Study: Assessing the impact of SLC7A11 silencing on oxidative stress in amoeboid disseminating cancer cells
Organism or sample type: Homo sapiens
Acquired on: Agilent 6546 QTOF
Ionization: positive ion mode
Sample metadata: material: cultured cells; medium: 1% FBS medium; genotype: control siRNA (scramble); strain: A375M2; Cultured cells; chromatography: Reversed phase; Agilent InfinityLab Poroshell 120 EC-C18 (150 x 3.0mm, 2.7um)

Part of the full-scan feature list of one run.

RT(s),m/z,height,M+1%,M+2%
273,152.032,1.9e4,-,-
273,201.096,5.7e3,-,-
273,215.102,5.3e3,-,-
274,245.050,1.9e4,15,-
274,121.991,1.1e4,-,-
274,327.982,9.8e3,-,-
274,297.038,6.7e3,-,-
274,541.900,5.9e3,-,-
275,396.885,7.5e3,-,-
275,143.117,7.4e3,-,-
275,127.086,6.2e3,-,-
275,452.944,5.8e3,-,-
276,414.996,1.9e4,21,-
277,436.977,8.7e3,-,-
277,239.041,6.9e3,-,-
277,153.102,5.7e3,-,-
279,143.081,9.8e3,-,-
279,352.934,5.5e3,-,-
280,239.033,7.3e3,-,-
280,223.078,6.3e3,-,-
281,218.889,1.1e4,-,-
281,398.874,9.4e3,-,-
282,456.826,1.1e4,-,-
284,136.931,1.1e4,-,-
284,282.892,5.5e3,-,-
286,140.950,1.3e4,-,-
286,632.788,7.6e3,-,-
287,212.879,6.6e3,-,-
288,198.962,6.2e3,-,-
288,923.006,5.6e3,-,-
291,230.890,1.1e4,-,-
293,434.844,1.8e4,-,-
293,264.898,6.0e3,-,-
296,196.916,1.3e4,-,-
296,588.824,1.3e4,-,-
296,450.810,1.1e4,-,-
296,610.806,1.1e4,-,-
296,278.906,8.4e3,-,-
297,352.338,1.4e4,-,-
297,410.817,7.9e3,-,-
297,118.927,7.3e3,-,-
297,394.852,7.1e3,-,-
297,102.943,6.4e3,-,-
298,959.962,1.0e4,29,-
298,258.881,1.0e4,-,-
299,298.870,1.2e4,-,-
302,406.853,6.1e3,-,-
303,214.927,1.8e4,-,-
305,626.771,8.1e3,-,-
306,136.061,2.2e4,-,-
306,348.069,1.6e4,-,-
306,123.055,1.3e4,-,-
306,112.050,9.4e3,-,-
307,484.275,1.7e4,-,-
307,218.910,7.6e3,-,-
307,340.271,7.1e3,-,-
309,374.904,1.8e4,-,-
309,126.936,1.2e4,-,-
309,342.896,1.1e4,-,-
309,348.913,9.4e3,-,-
309,128.986,7.4e3,-,-
309,113.008,6.5e3,-,-
310,304.949,1.9e4,-,-
310,326.930,1.5e4,-,-
310,288.971,7.7e3,25,-
310,185.101,7.3e3,-,-
310,326.918,5.8e3,-,-
310,100.990,5.7e3,-,-
310,118.947,5.7e3,-,-
311,604.791,9.9e3,-,-
311,943.988,7.3e3,-,-
312,198.962,5.7e3,-,-
313,396.885,7.8e3,-,-
315,212.053,1.2e4,-,-
315,198.037,1.1e4,20,-
315,389.965,8.6e3,-,-
315,764.785,5.6e3,-,-
315,100.963,5.4e3,-,-
316,253.079,2.8e4,14,-
317,280.090,6.1e3,-,-
317,923.011,5.4e3,-,-
319,231.097,1.4e4,-,-
320,360.025,6.2e3,-,-
320,128.070,5.7e3,-,-
321,418.868,5.7e3,-,-
322,228.923,6.3e3,-,-
322,366.040,5.7e3,-,-
323,394.855,5.4e3,-,-
324,196.916,1.2e4,-,-
324,372.870,1.1e4,-,-
324,252.865,7.5e3,-,-
325,204.132,6.3e3,-,-
326,145.049,8.3e3,-,-
326,144.102,5.7e3,-,-
328,566.844,1.6e4,-,-
328,102.055,7.4e3,-,-
329,150.056,1.2e4,-,-
329,104.052,9.0e3,-,-
329,594.820,5.5e3,-,-
330,133.031,1.5e4,-,-
330,327.079,1.1e4,-,-
330,535.986,9.4e3,24,-
330,322.076,6.0e3,-,-
330,354.887,5.8e3,-,-
331,368.875,2.1e4,10,-
331,136.024,7.2e3,-,-
332,110.975,2.7e4,-,-
332,154.965,2.2e4,-,-
332,314.950,1.1e4,17,16
332,270.975,9.1e3,-,-
333,352.908,1.8e4,14,-
335,590.803,6.8e3,-,-
335,209.128,6.7e3,-,-
336,270.875,5.9e3,-,-
337,922.007,2.4e4,-,-
337,121.051,1.9e4,11,-
337,272.160,1.2e4,-,-
337,396.885,8.9e3,-,-
338,376.893,1.4e4,-,-
338,444.800,6.3e3,-,-
340,648.757,5.4e3,-,-
341,214.927,1.8e4,-,-
341,271.916,5.4e3,-,-
344,158.969,8.2e3,-,-
344,923.010,6.6e3,-,-
344,414.850,5.5e3,-,-
349,200.937,6.4e3,-,-
349,648.753,5.5e3,-,-
351,395.990,6.0e3,-,-
353,198.962,6.1e3,-,-
354,117.931,1.4e4,-,-
354,273.038,7.3e3,-,-
354,252.143,6.2e3,-,-
355,196.916,1.2e4,-,-
355,959.962,7.6e3,-,-
356,289.016,2.4e4,17,-
356,251.069,2.2e4,18,-
356,152.037,8.8e3,-,-
356,203.222,5.5e3,-,-
357,295.033,1.3e4,-,-
357,414.840,1.1e4,-,-
357,464.979,9.1e3,-,-
357,236.910,6.5e3,-,-
358,273.051,2.3e4,15,-
358,304.886,6.1e3,-,-
362,129.138,7.0e3,-,-
363,204.062,1.1e4,23,-
363,110.008,8.8e3,-,-
364,103.054,1.1e4,-,-
364,374.915,9.0e3,-,-
365,199.941,5.6e3,-,-
366,121.064,2.4e4,-,-
368,166.057,1.0e4,-,-
368,374.917,8.0e3,-,-
368,182.090,6.1e3,-,-
368,642.739,5.6e3,-,-
369,120.052,1.0e4,-,-
369,417.972,5.7e3,-,-
370,105.044,1.4e4,-,-
370,119.056,8.1e3,-,-
371,124.047,1.9e4,-,-
372,118.065,1.2e4,-,-
372,137.059,1.2e4,17,-
373,395.991,1.2e4,-,-
374,123.051,1.6e4,-,-
375,352.934,5.5e3,-,-
376,414.997,7.2e3,-,-
376,102.055,5.4e3,-,-
377,223.068,2.2e4,-,-
377,113.071,1.9e4,-,-
377,201.086,1.4e4,-,-
377,109.064,1.0e4,-,-
379,226.044,6.8e3,-,-
379,126.062,6.5e3,-,-
380,107.049,1.7e4,-,-
380,165.063,8.2e3,-,-
381,246.934,1.7e4,-,-
383,406.944,1.3e4,11,-
384,215.015,1.3e4,-,-
384,428.925,5.5e3,-,-
386,176.980,7.9e3,-,-
389,450.810,9.5e3,-,-
390,236.909,6.1e3,-,-
391,196.916,1.2e4,-,-
392,648.756,5.5e3,-,-
393,294.117,1.6e4,-,-
394,354.925,6.7e3,-,-
395,370.890,8.3e3,-,-
399,567.929,7.5e3,-,-
400,156.980,7.4e3,-,-
401,545.948,1.1e4,-,-
402,508.002,1.1e4,-,-
403,542.066,2.5e4,-,-
403,428.035,2.4e4,-,-
403,686.096,2.3e4,30,-
403,564.048,2.2e4,-,-
403,112.050,1.6e4,-,-
403,465.983,1.6e4,-,-
403,271.125,1.5e4,-,-
403,465.206,1.5e4,-,-
